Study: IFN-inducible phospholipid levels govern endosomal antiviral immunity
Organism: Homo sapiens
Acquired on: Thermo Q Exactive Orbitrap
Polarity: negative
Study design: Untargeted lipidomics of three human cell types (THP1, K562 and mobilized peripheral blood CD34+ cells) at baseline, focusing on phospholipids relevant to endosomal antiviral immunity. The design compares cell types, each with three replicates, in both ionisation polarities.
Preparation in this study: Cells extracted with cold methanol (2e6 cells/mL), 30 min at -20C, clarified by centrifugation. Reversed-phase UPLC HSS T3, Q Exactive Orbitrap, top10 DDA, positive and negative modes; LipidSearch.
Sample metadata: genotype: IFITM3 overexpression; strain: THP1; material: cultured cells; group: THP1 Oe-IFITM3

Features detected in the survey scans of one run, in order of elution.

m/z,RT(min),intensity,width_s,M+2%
533.1935,9.54,5.1e3,15,-
210.9317,9.54,4.9e3,6,-
182.9885,9.54,4.8e3,15,-
325.1520,9.55,6.3e3,21,-
655.3943,9.55,5.1e3,7,-
835.5164,9.56,8.7e3,6,-
575.3513,9.56,6.9e3,5,-
601.5257,9.56,5.0e3,7,-
209.1550,9.56,4.8e3,12,-
522.3252,9.56,4.6e3,11,-
160.9791,9.56,4.5e3,9,-
509.1490,9.57,1.3e4,27,-
355.3233,9.57,6.2e3,10,-
557.2048,9.57,5.8e3,17,-
342.2005,9.57,5.3e3,17,-
232.0620,9.57,5.1e3,7,-
511.1488,9.57,4.9e3,5,-
207.1392,9.57,4.9e3,9,-
815.4903,9.59,2.1e4,6,-
411.3496,9.59,6.9e3,4,-
722.4614,9.59,6.5e3,8,-
309.2812,9.59,5.6e3,4,-
201.1134,9.59,5.6e3,32,-
311.1365,9.59,5.3e3,14,-
873.5176,9.60,1.4e4,7,-
447.3344,9.60,1.3e4,4,-
493.3393,9.60,8.0e3,7,-
449.2717,9.60,7.3e3,6,-
466.2617,9.60,7.0e3,3,-
211.9195,9.60,5.5e3,4,-
463.2878,9.60,4.9e3,4,-
203.9909,9.60,4.6e3,18,-
369.1748,9.61,7.3e3,10,-
239.1295,9.61,5.9e3,19,-
474.3397,9.61,4.7e3,9,-
449.3502,9.62,1.8e4,4,-
435.3344,9.62,1.4e4,4,-
235.1346,9.62,6.0e3,21,-
271.2562,9.62,5.4e3,11,-
660.3695,9.62,5.0e3,12,-
466.3323,9.63,6.6e4,5,-
573.3782,9.63,6.5e3,4,-
243.1609,9.63,5.9e3,18,-
211.1091,9.63,5.1e3,18,-
508.2290,9.63,5.0e3,10,-
473.2445,9.63,4.8e3,17,-
669.4611,9.65,4.9e3,4,-
341.2711,9.66,4.6e3,9,-
303.2342,9.67,7.7e3,11,-
193.9267,9.67,4.7e3,4,-
395.2459,9.68,1.1e4,3,-
575.1865,9.68,7.9e3,23,-
160.0723,9.68,6.6e3,6,-
1205.9626,9.68,4.7e3,12,-
900.5367,9.69,4.3e4,10,-
897.4937,9.69,9.7e3,6,-
522.3251,9.69,6.1e3,3,-
915.5266,9.70,1.1e4,5,-
222.9520,9.70,6.7e3,19,-
281.2134,9.70,6.1e3,14,-
684.4287,9.70,4.9e3,4,-
865.5067,9.72,6.2e4,3,18
439.1269,9.72,4.6e3,15,-
307.2656,9.73,1.3e5,9,-
841.5068,9.73,1.2e4,14,-
927.5641,9.73,7.2e3,6,-
332.1754,9.73,6.9e3,15,-
914.5434,9.73,6.8e3,5,-
197.0932,9.73,5.5e3,13,-
533.1386,9.73,4.9e3,13,-
817.5066,9.74,2.0e4,3,-
538.3210,9.74,6.0e3,8,-
238.9135,9.74,4.7e3,5,-
466.2617,9.75,1.1e4,7,-
353.2172,9.75,7.1e3,56,-
385.1727,9.75,5.5e3,23,-
338.2411,9.75,5.4e3,7,-
417.1821,9.75,5.0e3,21,-
453.3062,9.75,5.0e3,3,-
899.5336,9.76,9.6e4,10,-
351.2532,9.76,1.6e4,5,-
601.5256,9.76,1.2e4,3,-
369.1751,9.76,1.1e4,4,-
419.2410,9.76,6.7e3,26,-
201.1133,9.76,5.7e3,11,-
266.1524,9.76,4.6e3,8,-
253.1818,9.77,7.0e3,15,-
181.0981,9.77,5.6e3,16,-
708.5299,9.77,5.5e3,12,-
339.3281,9.77,5.2e3,8,-
917.5438,9.79,1.7e4,6,-
651.3020,9.79,7.8e3,7,-
404.1061,9.79,6.4e3,6,-
490.3324,9.79,6.1e3,5,-
651.3426,9.79,4.7e3,13,-
517.2172,9.80,7.9e3,13,-
605.2519,9.80,5.3e3,7,-
492.1672,9.80,4.7e3,6,-
923.5100,9.81,2.0e4,7,-
162.9395,9.81,5.8e3,26,-
192.1030,9.81,5.5e3,8,-
325.3126,9.81,5.3e3,5,-
874.5200,9.81,5.3e3,9,-
791.4906,9.83,1.5e4,13,-
513.3817,9.83,8.5e3,6,-
253.1455,9.83,5.6e3,10,-
208.9402,9.83,5.5e3,12,-
243.1973,9.83,5.0e3,13,-
367.3597,9.83,4.9e3,9,-
867.5225,9.86,6.5e4,4,-
490.2987,9.86,1.0e4,6,-
554.3145,9.88,5.6e4,12,-
475.3278,9.88,3.4e4,12,-
537.3245,9.88,3.0e4,14,-
492.3203,9.88,2.8e4,6,-
489.3455,9.88,2.6e4,7,-
551.3407,9.88,1.8e4,6,-
575.3516,9.88,1.6e4,17,-
927.5393,9.88,1.2e4,4,-
792.4931,9.88,6.9e3,6,-
309.2812,9.88,6.1e3,20,-
295.2654,9.89,9.9e4,10,-
763.5193,9.89,7.2e3,4,-
166.0870,9.89,6.4e3,10,-
311.1365,9.89,5.5e3,21,-
479.3763,9.91,7.5e4,8,-
341.3075,9.91,9.8e3,8,-
760.3833,9.91,7.0e3,13,-
363.2534,9.91,5.7e3,6,-
160.0723,9.91,5.1e3,19,-
643.3223,9.91,4.8e3,10,-
817.5067,9.93,6.6e4,7,-
875.5333,9.93,5.7e4,5,-
525.3821,9.93,9.4e3,5,-
853.4907,9.93,6.8e3,7,-
421.3009,9.93,6.7e3,18,-
353.2016,9.93,5.4e3,9,-
899.5338,9.95,7.8e4,6,-
843.5222,9.95,7.0e4,5,-
538.3194,9.95,4.5e4,10,-
521.3294,9.95,2.9e4,12,-
559.3566,9.95,2.0e4,10,-
535.3453,9.95,1.4e4,10,-
381.3390,9.95,8.6e3,8,-
198.9418,9.95,7.8e3,47,-
419.3548,9.95,7.6e3,7,-
453.3063,9.95,6.1e3,14,-
561.3075,9.95,5.0e3,12,-
223.1343,9.95,4.8e3,15,-
178.8803,9.97,1.6e4,128,-
174.8286,9.97,1.1e4,24,-
635.3071,9.97,9.8e3,10,-
684.3187,9.97,7.9e3,12,-
508.2297,9.97,6.7e3,13,-
158.8926,9.97,6.2e3,20,-
637.3266,9.97,5.7e3,10,-
275.9308,9.97,5.6e3,12,-
157.0114,9.97,5.5e3,12,-
325.1517,9.97,5.5e3,6,-
395.1318,9.97,5.5e3,6,-
230.1402,9.97,5.4e3,11,-
265.0122,9.97,5.2e3,14,-
296.2243,9.97,4.6e3,9,-
333.2815,9.97,3.2e4,4,-
493.3660,9.97,1.3e4,8,-
481.1256,9.97,9.8e3,46,-
494.2139,9.97,8.9e3,37,-
302.9644,9.97,7.6e3,18,-
180.8594,9.97,7.4e3,15,-
197.0205,9.97,7.1e3,125,-
241.0730,9.97,4.8e3,9,-
542.3721,9.99,1.6e4,12,-
885.5533,9.99,7.0e3,8,-
271.9416,9.99,5.7e3,11,-
461.3349,9.99,5.6e3,11,-
705.5558,10.01,9.0e3,27,-
255.2470,10.01,8.2e3,17,-
223.0289,10.01,6.9e3,5,-
927.5669,10.02,5.2e4,6,-
879.5069,10.02,2.1e4,12,-
869.5377,10.02,1.4e4,3,-
580.2138,10.02,8.8e3,54,-
358.9965,10.02,5.5e3,37,-
655.4240,10.04,3.3e4,5,-
917.5438,10.04,2.5e4,10,30
1149.6936,10.04,9.0e3,6,-
653.4667,10.04,7.3e3,7,-
494.3620,10.04,7.0e3,25,-
571.3852,10.04,6.7e3,15,-
403.3081,10.06,7.5e4,6,-
985.5675,10.06,1.3e4,5,-
423.1632,10.06,6.2e3,14,-
201.1133,10.06,5.8e3,7,-
781.5729,10.06,5.3e3,7,-
527.3976,10.08,1.9e4,6,-
359.2970,10.08,1.6e4,5,-
189.0169,10.08,9.3e3,38,-
969.5358,10.08,8.8e3,10,-
185.9111,10.08,6.6e3,14,-
234.8728,10.08,6.5e3,7,-
